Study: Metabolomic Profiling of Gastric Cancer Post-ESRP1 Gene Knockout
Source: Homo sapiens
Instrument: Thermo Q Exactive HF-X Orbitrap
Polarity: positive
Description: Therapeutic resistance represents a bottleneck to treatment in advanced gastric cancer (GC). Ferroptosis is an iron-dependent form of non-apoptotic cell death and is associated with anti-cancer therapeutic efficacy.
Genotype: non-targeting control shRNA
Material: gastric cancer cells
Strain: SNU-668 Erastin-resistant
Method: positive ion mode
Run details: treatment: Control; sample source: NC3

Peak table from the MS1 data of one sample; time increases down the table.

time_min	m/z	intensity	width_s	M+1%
7.63	269.010	7.3e6	4	-
7.63	200.973	6.8e6	6	-
7.63	425.952	6.8e6	3	44
7.63	318.976	6.1e6	4	-
7.63	434.954	6.0e6	3	-
7.63	444.983	5.6e6	3	-
7.63	119.055	5.3e6	16	-
7.63	112.566	5.2e6	11	-
7.63	162.079	5.0e6	6	-
7.63	443.986	5.0e6	2	-
7.63	488.877	4.7e6	3	-
7.63	258.919	4.1e6	4	-
7.63	75.033	3.9e6	6	-
7.63	100.050	3.5e6	10	-
7.63	149.048	3.4e6	9	-
7.63	424.925	3.2e6	5	-
7.63	319.977	2.8e6	3	-
7.63	307.072	2.8e6	3	-
7.63	361.999	2.8e6	5	-
7.63	352.251	2.3e6	5	-
7.63	423.954	1.2e7	3	-
7.63	204.126	1.0e7	10	-
7.63	256.051	9.2e6	6	26
7.63	190.074	8.2e6	7	-
7.63	288.041	8.1e6	5	-
7.63	218.983	7.8e6	6	-
7.63	424.955	6.7e6	4	-
7.63	268.948	6.3e6	3	-
7.63	179.113	6.3e6	7	-
7.63	414.926	5.9e6	3	-
7.63	432.956	5.3e6	4	-
7.63	149.043	5.2e6	4	-
7.63	435.234	4.3e6	4	-
7.63	331.002	4.1e6	2	-
7.63	330.006	3.9e6	3	-
7.63	337.969	3.8e6	2	-
7.63	486.879	3.8e6	2	-
7.63	453.166	3.0e6	3	-
7.63	275.082	3.0e6	7	-
7.63	327.940	2.8e6	2	-
7.63	239.017	2.5e6	6	-
7.63	406.895	2.1e6	6	-
7.63	80.164	1.7e6	6	-
7.64	84.012	1.5e7	8	-
7.64	237.020	7.5e6	7	-
7.64	231.125	6.6e6	8	-
7.64	159.056	6.2e6	6	-
7.64	442.985	6.0e6	3	-
7.64	189.078	5.7e6	4	-
7.64	311.971	5.5e6	4	-
7.64	360.002	4.5e6	4	-
7.64	161.083	4.4e6	5	-
7.64	92.043	4.3e6	9	-
7.64	151.536	4.2e6	4	-
7.64	95.543	3.9e6	7	-
7.64	200.062	3.7e6	5	-
7.64	181.031	3.6e6	5	-
7.64	505.260	3.4e6	4	-
7.64	73.028	2.2e6	11	-
7.64	222.557	2.0e6	4	-
7.65	102.553	1.3e7	9	-
7.65	140.526	6.6e6	5	-
7.65	351.256	4.7e6	12	-
7.65	240.953	3.7e6	5	-
7.65	162.103	3.3e6	9	-
7.65	103.054	2.8e6	5	-
7.65	160.087	2.5e6	4	-
7.65	302.037	2.1e6	11	-
7.65	124.074	1.8e6	4	-
7.66	112.018	8.5e6	5	-
7.66	137.038	3.0e6	3	-
7.66	300.024	2.8e6	6	-
7.66	175.069	2.5e6	6	-
7.66	164.568	2.1e6	4	-
7.66	142.102	1.9e6	3	-
7.66	104.049	5.2e6	9	-
7.66	141.983	4.8e6	4	-
7.66	186.981	4.1e6	4	-
7.66	140.996	4.0e6	4	-
7.66	176.952	3.1e6	5	-
7.66	310.310	2.6e6	8	-
7.66	142.010	2.5e6	6	-
7.66	209.052	2.5e6	9	-
7.66	280.992	2.3e6	6	-
7.67	184.985	9.5e6	5	-
7.67	139.988	9.4e6	4	-
7.67	174.957	6.3e6	4	-
7.67	99.513	3.9e6	6	-
7.67	139.018	3.9e6	8	-
7.67	147.516	3.4e6	5	-
7.67	477.302	3.1e6	6	-
7.67	289.995	2.8e6	5	-
7.67	379.966	2.6e6	3	-
7.67	100.510	2.1e6	4	-
7.67	112.068	1.4e6	3	-
7.67	241.122	1.4e6	5	-
7.68	102.092	1.1e7	5	-
7.68	111.039	4.3e6	11	-
7.68	152.033	2.8e6	5	-
7.68	239.966	2.7e6	6	-
